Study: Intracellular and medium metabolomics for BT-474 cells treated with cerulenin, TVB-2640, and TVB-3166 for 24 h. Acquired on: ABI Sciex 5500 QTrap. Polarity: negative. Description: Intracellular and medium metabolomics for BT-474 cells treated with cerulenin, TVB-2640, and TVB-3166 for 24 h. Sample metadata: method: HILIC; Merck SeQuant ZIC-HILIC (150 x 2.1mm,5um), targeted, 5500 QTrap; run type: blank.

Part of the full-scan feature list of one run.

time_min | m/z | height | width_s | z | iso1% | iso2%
1.39 | 253.217 | 1.1e4 | 13 | - | - | -
1.62 | 78.960 | 8.3e1 | 10 | - | - | -
1.78 | 78.960 | 8.3e1 | 23 | - | - | -
2.51 | 87.009 | 4.4e2 | 5 | - | - | -
2.75 | 73.030 | 4.2e5 | 18 | - | - | -
2.87 | 88.052 | 5.7e4 | 19 | - | - | -
2.87 | 87.009 | 9.6e2 | 3 | - | - | -
2.88 | 59.014 | 8.3e5 | 120 | - | - | -
2.89 | 78.960 | 2.5e2 | 3 | - | - | -
3.14 | 78.960 | 8.3e1 | 8 | - | - | -
3.31 | 78.960 | 8.3e1 | 18 | - | - | -
3.45 | 78.960 | 8.3e1 | 18 | - | - | -
3.97 | 78.960 | 1.8e2 | 6 | - | - | -
4.04 | 78.960 | 1.2e2 | 6 | - | - | -
4.10 | 87.009 | 3.5e2 | 3 | - | - | -
4.24 | 78.960 | 1.8e2 | 7 | - | - | -
4.36 | 147.045 | 3.2e2 | 6 | - | - | -
4.52 | 78.960 | 2.9e2 | 3 | - | - | -
5.22 | 88.040 | 1.2e4 | 103 | - | - | -
5.26 | 78.960 | 1.2e2 | 10 | - | - | -
5.45 | 78.960 | 5.6e2 | 3 | - | - | -
5.89 | 102.056 | 4.4e3 | 4 | - | - | -
5.89 | 78.960 | 3.2e2 | 4 | - | - | -
6.17 | 78.960 | 4.0e2 | 3 | - | - | -
6.20 | 79.957 | 8.4e3 | 18 | - | - | -
6.21 | 88.040 | 7.2e3 | 3 | - | - | -
6.32 | 120.012 | 1.6e4 | 88 | - | - | -
6.39 | 88.040 | 8.0e3 | 11 | - | - | -
6.49 | 88.040 | 7.4e3 | 3 | - | - | -
6.52 | 88.040 | 1.1e4 | 3 | - | - | -
6.61 | 88.040 | 8.8e3 | 3 | - | - | -
6.72 | 71.014 | 1.2e4 | 45 | - | - | -
6.72 | 88.040 | 9.0e3 | 6 | - | - | -
6.83 | 99.009 | 4.5e3 | 45 | - | - | -
6.83 | 102.056 | 3.4e3 | 8 | - | - | -
6.94 | 120.012 | 1.8e4 | 32 | - | - | -
6.94 | 88.040 | 1.0e4 | 15 | - | - | -
6.96 | 102.056 | 3.0e3 | 8 | - | - | -
6.96 | 74.007 | 1.3e3 | 11 | - | - | -
6.98 | 79.957 | 8.8e3 | 4 | - | - | -
7.01 | 78.960 | 2.0e2 | 9 | - | - | -
7.04 | 73.033 | 2.1e4 | 121 | - | - | -
7.10 | 88.040 | 8.6e3 | 10 | - | - | -
7.10 | 120.012 | 4.7e3 | 6 | - | - | -
7.19 | 115.004 | 1.1e4 | 26 | - | - | -
7.27 | 71.014 | 1.2e4 | 5 | - | - | -
7.34 | 88.040 | 8.5e3 | 4 | - | - | -
7.48 | 74.007 | 1.0e3 | 10 | - | - | -
7.66 | 87.009 | 3.2e3 | 134 | - | - | -
7.69 | 115.004 | 1.5e4 | 44 | - | - | -
7.69 | 408.011 | 6.1e1 | 4 | - | - | -
7.82 | 71.014 | 1.1e4 | 42 | - | - | -
7.97 | 88.040 | 1.0e4 | 65 | - | - | -
8.55 | 71.014 | 1.1e4 | 30 | - | - | -
9.91 | 173.009 | 3.0e3 | 146 | - | - | -
11.11 | 111.009 | 1.4e4 | 125 | - | - | -
12.82 | 156.078 | 6.8e2 | 28 | - | - | -
12.86 | 131.083 | 1.0e4 | 27 | - | - | -
13.96 | 156.078 | 1.9e2 | 2 | - | - | -
14.53 | 156.078 | 1.4e2 | 6 | - | - | -
15.33 | 156.078 | 1.1e2 | 2 | - | - | -
15.66 | 156.078 | 1.0e2 | 7 | - | - | -
15.77 | 156.078 | 1.1e2 | 5 | - | - | -
16.13 | 156.078 | 1.1e2 | 2 | - | - | -
16.23 | 156.078 | 1.0e2 | 2 | - | - | -
16.58 | 156.078 | 7.6e1 | 2 | - | - | -
